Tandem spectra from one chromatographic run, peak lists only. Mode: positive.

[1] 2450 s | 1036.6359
	874.8411;100
	875.8350;18
	951.9073;5

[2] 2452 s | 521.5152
	265.0717;10
	341.4230;11
	357.3765;4
	385.3789;12
	447.6872;5
	461.5154;12
	462.4265;4
	463.6743;9
	465.5488;5
	485.6913;15
	503.5432;100
	504.5287;34
	505.3857;4

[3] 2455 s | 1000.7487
	227.2473;60
	227.8992;6
	255.3058;100
	256.0450;8
	299.2860;4
	387.4046;5
	983.9706;7

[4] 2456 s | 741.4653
	195.0422;80
	429.2874;7
	487.3737;5
	547.6250;55
	569.6080;100
	587.6447;9
	599.7352;5
	600.6816;32
	723.7410;5

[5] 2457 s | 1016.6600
	510.7478;8
	511.7602;12
	528.8662;75
	529.7822;75
	530.7849;56
	531.5647;9
	690.6458;18
	692.1152;31
	692.9888;27
	818.7911;6
	836.9751;8
	853.1171;12
	853.9335;44
	854.9972;100
	931.9695;19
	932.6396;6
	998.3682;11
	999.0331;14

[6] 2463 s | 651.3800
	184.0732;24
	185.0770;5
	483.1929;12
	539.2551;100
	595.3174;53
	651.3807;12

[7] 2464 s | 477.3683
	109.1209;10
	123.1309;12
	137.1593;8
	151.1707;16
	165.1701;10
	253.3165;9
	295.2785;14
	389.2883;10
	393.4850;8
	403.4606;14
	419.4988;24
	420.7823;12
	421.4482;29
	435.6608;14
	442.4417;10
	445.7810;14
	460.5360;100
	469.0388;8

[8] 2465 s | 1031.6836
	217.2445;18
	503.2654;16
	721.4679;30
	822.7183;19
	857.7417;22
	859.5197;15
	865.8622;17
	881.3536;23
	887.7939;22
	915.8260;15
	930.8160;18
	943.8575;25
	946.2600;18
	947.0233;27
	968.7821;17
	982.9663;22
	996.9800;20
	1014.0367;100

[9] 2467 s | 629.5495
	289.3010;7
	327.3701;7
	341.3898;35
	345.3491;100
	431.4676;5
	495.5930;6
	517.5709;65
	543.6691;4
	555.6710;7
	571.5957;9
	573.7859;9
	611.5516;30
	612.5304;71

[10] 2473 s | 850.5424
	287.1404;6
	566.4189;11
	665.8553;31
	683.4131;8
	709.7566;9
	730.8075;10
	763.7726;100
	765.2335;7
	765.8448;51
	766.6766;5
	788.8035;7
	791.6337;50
	806.3574;7
	807.8521;10
	814.9662;6
	832.7346;42
	833.6727;14
	841.8677;8

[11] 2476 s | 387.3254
	173.1313;10
	201.1487;100
	219.2141;10
	331.3260;7
	369.4183;6

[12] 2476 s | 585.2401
	340.1752;17
	566.9606;6
	568.2758;100

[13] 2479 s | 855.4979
	283.0869;100
	573.6379;36
	595.6604;93
	613.6639;8

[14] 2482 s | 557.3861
	371.4572;9
	472.0705;4
	475.5581;6
	483.5089;4
	493.7926;8
	494.6661;7
	497.4008;9
	498.3382;5
	500.7122;6
	501.5792;88
	513.7057;5
	521.7033;9
	522.6378;5
	538.8190;38
	539.6667;100
	540.5923;38
	549.1976;7

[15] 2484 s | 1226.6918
	508.0557;6
	625.6010;57
	635.3661;15
	636.4497;15
	752.6188;8
	765.6343;6
	780.8429;7
	877.8665;9
	878.9969;10
	885.1973;9
	893.8044;8
	909.8147;100
	1046.7533;7
	1081.1611;7
	1125.9148;10
	1141.6117;12
	1166.8140;23
	1209.1892;11

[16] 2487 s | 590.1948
	90.0824;5
	106.9141;5
	111.8491;5
	133.0861;9
	138.0998;5
	168.8897;6
	263.1483;5
	283.2303;5
	291.2319;8
	310.9406;5
	311.7660;5
	421.4332;5
	460.7907;6
	542.3266;5
	590.1954;100

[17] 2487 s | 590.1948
	308.2776;10
	447.4162;5
	478.7271;5
	485.6754;4
	505.4844;8
	527.5792;7
	529.6567;13
	530.7198;6
	532.6995;10
	545.5781;4
	558.5966;5
	571.7380;29
	572.6651;33
	573.6068;100
	581.0953;6

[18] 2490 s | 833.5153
	267.1908;18
	355.3070;52
	356.3046;35
	479.3870;17
	503.3627;17
	573.6666;31
	579.5860;23
	595.6998;14
	648.7813;45
	671.8115;100
	746.7264;47
	748.7572;19
	770.8115;13
	773.8384;28
	774.8202;26
	775.8105;15
	789.6387;21
	815.8025;69

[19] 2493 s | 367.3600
	111.1458;35
	123.1344;35
	127.1535;18
	149.1830;15
	157.2010;15
	165.1931;19
	167.1712;15
	181.2177;18
	205.2589;17
	213.2320;34
	269.2889;100
	307.2032;30
	310.3545;21
	321.3671;37
	324.7958;17
	335.1523;23
	348.6655;20
	350.3971;61

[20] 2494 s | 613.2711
	284.1941;8
	355.3169;41
	356.2656;100
	357.2850;95
	358.2093;77
	488.6767;93
	489.6543;38
	512.6879;11
	528.8617;8
	549.6833;9
	550.7371;10
	553.6808;11
	557.5122;15
	568.8669;9
	580.4865;18
	594.6970;37
	595.7009;81
	596.5737;20

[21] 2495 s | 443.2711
	387.3999;100

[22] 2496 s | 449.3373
	123.1039;5
	365.3927;4
	391.4654;7
	393.4624;12
	431.5077;100
	432.5082;6
	433.3169;7

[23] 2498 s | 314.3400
	144.9004;5
	168.0021;7
	240.2670;4
	259.8100;6
	297.2924;100
	297.9827;6

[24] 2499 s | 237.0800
	116.9679;52
	134.9784;8
	195.0359;100
	237.0829;14

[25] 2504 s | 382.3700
	177.2014;10
	178.1556;7
	267.3045;5
	297.1855;6
	308.2730;9
	324.2916;29
	325.1180;7
	327.2463;5
	335.9778;8
	336.6822;11
	339.3927;13
	346.4005;24
	355.3615;100
	365.3994;66

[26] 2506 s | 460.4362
	111.1387;6
	113.0977;23
	131.1410;100
	397.2905;4
	404.4675;11
	443.5413;17

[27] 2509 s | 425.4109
	183.0785;45
	253.3047;41
	267.2610;47
	313.3566;70
	323.4010;46
	339.7801;56
	341.1037;36
	343.3417;54
	363.4424;40
	364.7931;52
	366.4156;63
	367.4231;88
	368.2591;44
	371.3768;67
	381.4542;53
	390.4604;37
	396.6830;35
	406.6702;100

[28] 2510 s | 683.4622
	146.9815;19
	155.0094;4
	314.3405;12
	370.4040;11
	500.4439;100
	624.4360;52

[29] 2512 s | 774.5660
	184.1028;100
	633.6957;13
	756.7863;58
	757.7739;4

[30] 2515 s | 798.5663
	184.1095;100
	496.5724;4
	615.7753;6
	657.7743;9
	675.6265;4
	738.8099;5
	739.7228;89
	755.8235;5
	780.7178;20

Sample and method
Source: Homo sapiens
MS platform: LTQ Orbitrap Velos
Preparation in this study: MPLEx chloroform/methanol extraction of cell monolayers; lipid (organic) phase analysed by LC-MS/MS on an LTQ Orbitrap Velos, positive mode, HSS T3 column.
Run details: treatment: icMERS-CoV infection; material: primary human airway epithelial cells; method: lipidomics LC-MS/MS positive mode, HSS T3 column, LTQ Orbitrap Velos; time: 48 h
Dataset: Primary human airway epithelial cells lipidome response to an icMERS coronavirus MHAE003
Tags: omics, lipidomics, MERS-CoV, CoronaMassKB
